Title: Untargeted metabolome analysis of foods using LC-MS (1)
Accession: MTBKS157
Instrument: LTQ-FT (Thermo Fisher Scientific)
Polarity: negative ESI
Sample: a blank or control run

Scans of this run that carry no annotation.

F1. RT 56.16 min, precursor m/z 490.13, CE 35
489.74=5; 481.09=8; 472.41=14; 471.39=10; 455.40=6; 454.27=100; 452.04=6; 448.04=5; 446.04=11; 444.39=17; 430.52=4; 422.42=5; 405.60=5; 403.76=8; 401.55=8; 394.23=4; 318.20=5

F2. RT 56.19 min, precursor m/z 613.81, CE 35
613.70=41; 596.00=47; 595.27=73; 591.14=44; 588.71=36; 585.66=90; 578.30=80; 576.12=31; 569.50=29; 568.84=92; 567.73=60; 566.68=35; 556.59=44; 547.63=72; 533.29=36; 524.00=28; 517.35=100; 515.89=38; 515.25=28; 508.89=29; 329.44=64; 235.92=38

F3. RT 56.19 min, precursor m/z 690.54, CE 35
690.49=24; 681.03=18; 671.92=52; 669.12=8; 667.84=11; 661.09=10; 659.99=12; 654.05=43; 647.10=10; 645.00=100; 643.94=18; 635.69=8; 629.70=13; 622.17=27; 617.38=12; 595.37=8; 594.70=14; 577.16=17; 574.29=8; 572.07=13; 361.95=29; 283.09=8

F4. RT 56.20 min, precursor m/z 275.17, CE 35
257.24=100

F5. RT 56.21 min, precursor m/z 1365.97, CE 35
1329.17=100; 1318.82=36; 1106.29=13

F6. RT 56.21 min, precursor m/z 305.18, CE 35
287.22=100; 261.13=14; 243.10=17; 227.14=5; 209.05=27

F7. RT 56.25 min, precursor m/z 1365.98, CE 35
1205.90=100

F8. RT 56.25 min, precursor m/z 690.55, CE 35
674.95=4; 673.94=10; 672.63=14; 671.78=100; 654.00=33; 643.86=20; 642.50=9; 623.18=7; 601.67=7; 600.01=6; 593.11=4; 587.84=14; 554.90=7; 542.28=7; 403.42=40; 377.61=5

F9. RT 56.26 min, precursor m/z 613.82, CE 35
610.93=45; 596.22=77; 595.44=78; 587.74=13; 581.74=50; 575.65=19; 571.68=37; 569.11=15; 568.19=36; 567.28=100; 549.34=22; 531.93=28; 527.24=26; 524.53=45; 518.05=14; 495.44=19; 483.24=16; 444.38=21; 409.08=35; 384.42=17; 347.31=18; 344.97=15

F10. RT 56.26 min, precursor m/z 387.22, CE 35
373.19=18; 371.31=7; 370.12=11; 369.23=100; 368.35=9; 359.41=14; 351.99=32; 351.32=32; 350.24=50; 345.13=37; 343.19=14; 342.13=12; 341.15=67; 335.43=7; 327.06=15; 325.34=14; 291.10=8; 289.00=8; 255.08=8; 245.32=10; 241.10=17; 162.88=7

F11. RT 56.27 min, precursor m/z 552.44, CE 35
542.61=14; 534.68=64; 533.86=68; 533.01=46; 516.03=72; 514.65=10; 509.16=46; 507.56=29; 506.88=19; 506.04=100; 503.26=36; 484.24=16; 481.37=32; 478.21=10; 468.42=46; 464.31=18; 456.23=33; 440.77=11; 408.54=19; 404.17=52; 395.76=11; 222.02=32

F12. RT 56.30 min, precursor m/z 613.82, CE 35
613.62=36; 599.25=14; 596.02=14; 595.42=100; 590.55=36; 578.04=20; 577.18=41; 576.30=13; 570.42=28; 568.20=28; 567.25=36; 556.09=14; 554.11=16; 549.24=11; 546.03=32; 517.99=37; 517.32=27; 510.97=18; 480.21=25; 470.11=13; 468.49=12; 387.23=13

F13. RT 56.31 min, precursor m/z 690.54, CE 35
690.72=13; 688.00=18; 672.83=51; 672.09=70; 667.38=37; 655.31=29; 653.98=11; 647.40=43; 644.93=100; 643.58=15; 635.85=8; 629.46=24; 627.64=13; 605.05=9; 597.63=24; 544.07=27; 523.42=10; 511.00=64; 462.14=21; 458.58=11; 428.28=12; 297.06=17

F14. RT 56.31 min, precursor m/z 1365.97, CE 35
1344.04=100; 1206.21=68

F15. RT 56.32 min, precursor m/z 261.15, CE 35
243.11=100

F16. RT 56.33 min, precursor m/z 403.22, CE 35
403.10=13; 394.55=9; 389.77=12; 386.14=9; 385.36=100; 384.63=18; 375.82=10; 367.43=14; 364.99=13; 361.31=13; 359.16=39; 357.62=32; 356.95=50; 355.92=11; 343.09=7; 334.65=8; 317.01=12; 273.36=10; 271.07=10; 232.98=11; 220.77=9; 191.00=9

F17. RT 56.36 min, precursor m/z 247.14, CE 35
229.13=100

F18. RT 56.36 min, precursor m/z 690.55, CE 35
690.84=26; 681.87=25; 654.19=45; 653.54=62; 652.16=18; 647.00=18; 646.36=27; 644.98=21; 632.90=20; 628.10=47; 626.71=100; 600.00=67; 598.21=29; 582.38=18; 573.63=18; 556.08=28; 547.28=21; 543.82=28; 386.19=21; 345.08=35; 336.40=18; 209.07=26

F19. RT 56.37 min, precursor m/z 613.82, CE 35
613.43=17; 596.15=26; 594.98=11; 590.10=25; 578.33=6; 577.27=5; 575.30=13; 568.05=100; 567.08=30; 555.44=20; 546.06=15; 541.37=8; 500.02=23; 498.77=8; 480.85=6; 479.68=20; 473.08=15; 457.54=10; 443.15=15; 385.99=11; 353.37=6; 342.19=6

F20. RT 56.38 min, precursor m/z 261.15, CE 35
245.28=5; 243.10=100; 217.04=5

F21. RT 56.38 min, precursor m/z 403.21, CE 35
386.56=10; 385.23=100; 374.71=5; 367.06=18; 365.35=4; 360.15=5; 359.12=7; 357.08=67; 350.99=4; 343.10=8; 339.29=15; 319.07=16; 317.08=16; 307.21=7; 303.21=13; 299.24=10; 294.89=8; 253.43=4; 246.89=8; 245.02=4; 233.12=10

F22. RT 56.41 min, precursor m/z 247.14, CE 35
229.12=100

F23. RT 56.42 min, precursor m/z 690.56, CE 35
690.55=16; 682.48=38; 681.81=33; 673.07=100; 668.83=73; 652.51=13; 646.63=68; 645.57=39; 644.06=61; 640.47=22; 629.16=14; 626.21=14; 622.57=27; 602.14=16; 590.99=15; 561.23=87; 533.08=25; 500.07=12; 424.03=89; 400.79=89; 348.03=18

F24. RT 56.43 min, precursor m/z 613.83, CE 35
598.89=14; 595.24=92; 591.20=24; 578.31=14; 577.24=63; 573.38=84; 570.23=38; 569.49=17; 567.89=100; 555.59=27; 550.33=29; 545.88=28; 545.12=14; 537.30=16; 517.02=26; 479.11=14; 470.02=33; 431.35=18; 390.00=14; 362.22=20; 361.14=37; 306.87=22

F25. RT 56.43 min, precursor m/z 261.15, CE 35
243.13=100

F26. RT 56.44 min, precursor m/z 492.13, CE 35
483.50=7; 477.25=8; 474.78=9; 474.07=22; 464.96=16; 464.27=6; 457.46=7; 456.25=100; 455.10=5; 454.27=53; 446.42=38; 445.38=81; 431.48=11; 430.79=5; 418.87=6; 412.46=4; 396.26=6; 391.16=4; 360.27=6; 345.16=7; 223.00=6; 162.54=5

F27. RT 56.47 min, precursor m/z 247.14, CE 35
229.14=100

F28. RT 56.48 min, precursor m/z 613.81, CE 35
595.25=46; 594.24=28; 592.05=38; 590.24=60; 578.47=24; 574.89=13; 570.68=17; 569.99=31; 569.07=36; 567.91=100; 566.94=97; 558.58=28; 545.99=27; 545.16=25; 511.29=13; 497.40=32; 437.25=25; 423.10=28; 385.02=15; 357.22=16; 334.85=23; 268.88=19

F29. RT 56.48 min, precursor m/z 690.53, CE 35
690.55=96; 675.51=26; 673.49=16; 672.82=100; 660.53=29; 655.22=91; 654.49=30; 647.11=28; 644.64=71; 643.52=48; 611.29=50; 606.18=30; 571.70=67; 507.04=36; 465.65=24; 226.04=24

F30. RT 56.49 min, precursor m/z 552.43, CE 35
543.15=21; 535.04=26; 517.23=36; 516.13=40; 514.64=45; 509.22=12; 505.78=100; 496.52=15; 485.04=37; 483.93=16; 476.12=31; 462.32=36; 456.11=37; 453.34=30; 416.11=15; 366.19=18; 348.07=21; 307.37=17; 282.37=13; 221.83=47; 219.68=19; 206.05=16

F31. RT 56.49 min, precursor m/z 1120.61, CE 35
1105.70=17; 1095.57=64; 1087.80=62; 1085.07=100; 1076.59=82

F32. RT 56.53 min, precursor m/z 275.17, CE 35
257.27=100

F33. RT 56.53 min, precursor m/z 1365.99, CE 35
1349.84=100; 1337.36=95; 1321.39=69; 1205.78=36; 718.31=83

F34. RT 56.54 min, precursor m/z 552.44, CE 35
533.97=65; 529.87=78; 516.01=75; 514.46=74; 507.22=89; 498.79=29; 495.95=45; 494.50=35; 493.13=76; 492.12=53; 480.34=50; 476.42=73; 462.14=33; 460.28=34; 456.17=100; 430.18=31; 424.38=74; 414.44=28; 282.06=30; 244.80=28; 222.05=65; 203.81=28

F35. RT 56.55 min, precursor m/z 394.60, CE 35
394.26=4; 377.19=25; 376.00=17; 365.92=5; 359.13=37; 358.05=100; 355.97=4; 350.98=9; 349.92=7; 349.11=17; 348.23=24; 331.16=12; 329.48=5; 325.99=4; 309.43=4; 297.48=6; 283.39=6; 259.00=8; 257.21=7; 254.08=4; 244.29=6; 178.08=5

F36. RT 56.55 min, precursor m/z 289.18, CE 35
271.21=100; 245.21=6; 243.05=6

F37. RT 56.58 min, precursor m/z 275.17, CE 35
257.25=100

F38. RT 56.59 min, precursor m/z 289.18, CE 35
271.21=100

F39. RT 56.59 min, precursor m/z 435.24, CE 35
417.06=75; 399.88=27; 399.08=72; 398.25=14; 397.35=21; 392.09=10; 391.22=26; 389.81=7; 389.10=100; 381.20=12; 377.69=10; 371.60=8; 348.04=22; 339.31=15; 334.00=6; 321.27=22; 307.41=30; 262.89=25; 226.79=9; 181.08=7; 171.07=19; 130.88=7

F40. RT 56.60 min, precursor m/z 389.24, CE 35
379.95=18; 371.69=6; 371.02=100; 355.33=6; 354.17=12; 353.17=24; 352.07=12; 347.04=24; 346.22=13; 345.20=23; 344.14=4; 343.17=39; 329.17=6; 315.03=9; 293.84=8; 262.81=4; 253.18=5; 223.13=6; 127.16=5

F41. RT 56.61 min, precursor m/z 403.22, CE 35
385.24=57; 367.25=63; 366.10=12; 360.10=13; 359.18=16; 358.04=22; 357.08=100; 341.23=11; 339.38=12; 331.82=15; 329.32=13; 323.13=26; 319.24=9; 317.11=9; 307.30=10; 268.99=12; 253.29=13; 245.12=20; 230.60=11; 174.88=14; 140.93=11; 117.05=10

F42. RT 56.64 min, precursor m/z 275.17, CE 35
257.14=100

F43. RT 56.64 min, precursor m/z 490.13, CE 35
473.22=7; 472.19=12; 471.18=8; 457.75=6; 454.17=100; 452.10=5; 447.70=7; 445.35=15; 444.01=15; 427.92=6; 422.00=11; 358.17=6; 282.42=5

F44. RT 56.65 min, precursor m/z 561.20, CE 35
553.02=100; 542.82=86; 533.04=45; 531.72=24; 527.27=25; 515.66=42; 501.06=22; 498.42=20; 477.33=60; 471.52=51; 466.36=16; 465.14=52; 462.50=15; 401.61=85; 225.12=20

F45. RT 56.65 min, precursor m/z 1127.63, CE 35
1101.33=100; 1099.77=19; 1083.77=15; 1081.18=11

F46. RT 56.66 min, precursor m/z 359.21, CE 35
359.27=5; 342.82=16; 341.35=100; 340.71=22; 331.22=6; 323.23=23; 322.08=5; 316.03=7; 315.12=16; 313.07=25; 299.14=6; 297.14=5; 279.10=6; 268.72=5

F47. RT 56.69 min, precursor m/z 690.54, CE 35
690.83=43; 672.98=35; 671.83=29; 669.03=53; 667.13=51; 658.77=42; 647.23=72; 646.22=31; 644.05=100; 622.54=19; 606.83=61; 600.61=65; 593.85=24; 555.30=24; 550.27=41; 543.96=11; 528.14=13; 479.44=15; 436.12=19; 389.19=37; 359.50=42; 266.25=19

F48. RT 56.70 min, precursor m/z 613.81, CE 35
599.05=18; 596.13=100; 594.96=85; 594.08=13; 593.38=33; 576.32=26; 567.89=54; 567.17=15; 565.91=19; 555.49=22; 545.79=11; 545.09=19; 541.77=19; 539.73=11; 528.61=10; 526.99=20; 499.19=32; 481.28=11; 372.06=10; 323.74=17; 314.03=11; 225.21=14

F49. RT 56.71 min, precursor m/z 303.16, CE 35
285.27=100; 267.28=15; 259.08=5; 257.01=4

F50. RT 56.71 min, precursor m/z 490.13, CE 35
473.12=17; 472.49=9; 471.59=6; 468.13=10; 455.03=7; 454.21=100; 446.47=10; 444.28=8; 443.24=8; 432.15=5; 430.04=5; 419.22=8; 225.70=4

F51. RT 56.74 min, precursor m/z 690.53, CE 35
676.22=9; 673.26=83; 672.35=28; 671.64=16; 654.12=41; 645.85=53; 644.98=69; 643.84=100; 640.88=15; 630.12=20; 628.32=48; 619.00=18; 610.26=17; 605.19=13; 601.61=26; 586.37=10; 580.92=59; 574.24=25; 556.07=17; 445.01=19; 419.49=11; 390.97=36

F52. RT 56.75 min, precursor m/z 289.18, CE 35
273.33=7; 271.15=100

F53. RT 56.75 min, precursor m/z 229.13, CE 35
214.16=4; 213.13=66; 211.03=100; 208.98=24; 201.16=7; 199.07=6; 193.14=12; 185.19=60; 183.12=31; 181.21=9; 169.05=30; 165.25=6; 112.81=6; 92.98=13; 74.87=6

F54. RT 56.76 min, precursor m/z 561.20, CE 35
552.43=32; 544.92=10; 543.13=100; 537.90=22; 532.68=8; 529.23=22; 525.20=18; 516.71=14; 515.10=40; 514.13=8; 498.06=13; 487.21=15; 478.73=13; 472.91=10; 465.03=9; 459.01=10; 445.61=10; 443.05=8; 398.72=13; 345.64=26; 331.28=17; 203.05=14

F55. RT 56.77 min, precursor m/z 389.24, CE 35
372.13=12; 371.24=100; 353.14=32; 351.29=7; 347.01=23; 345.86=5; 344.61=34; 343.05=53; 335.64=6; 330.93=10; 329.15=5; 321.07=8; 309.14=7; 303.37=6; 292.92=24; 289.56=9; 285.28=13; 273.35=8; 235.36=6; 186.92=5; 185.09=6; 183.42=5

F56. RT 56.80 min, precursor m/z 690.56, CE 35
681.49=35; 675.80=52; 674.90=36; 673.03=48; 672.21=45; 670.85=51; 666.88=30; 646.56=12; 644.65=36; 643.59=29; 633.05=8; 618.39=14; 598.65=100; 588.80=33; 560.04=37; 527.39=13; 522.27=24; 343.15=28

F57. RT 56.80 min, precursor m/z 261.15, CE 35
243.10=100

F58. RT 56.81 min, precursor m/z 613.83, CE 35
596.56=64; 595.43=36; 585.26=12; 581.65=27; 570.35=100; 568.95=12; 567.79=42; 566.89=44; 554.53=31; 553.56=7; 551.41=21; 541.04=29; 527.79=7; 521.27=25; 514.32=18; 491.89=17; 484.57=6; 479.92=10; 455.85=7; 441.20=7; 346.88=6; 237.10=16

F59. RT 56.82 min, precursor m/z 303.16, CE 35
285.22=100; 267.19=10; 258.95=5

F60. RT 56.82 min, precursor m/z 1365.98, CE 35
1321.86=100
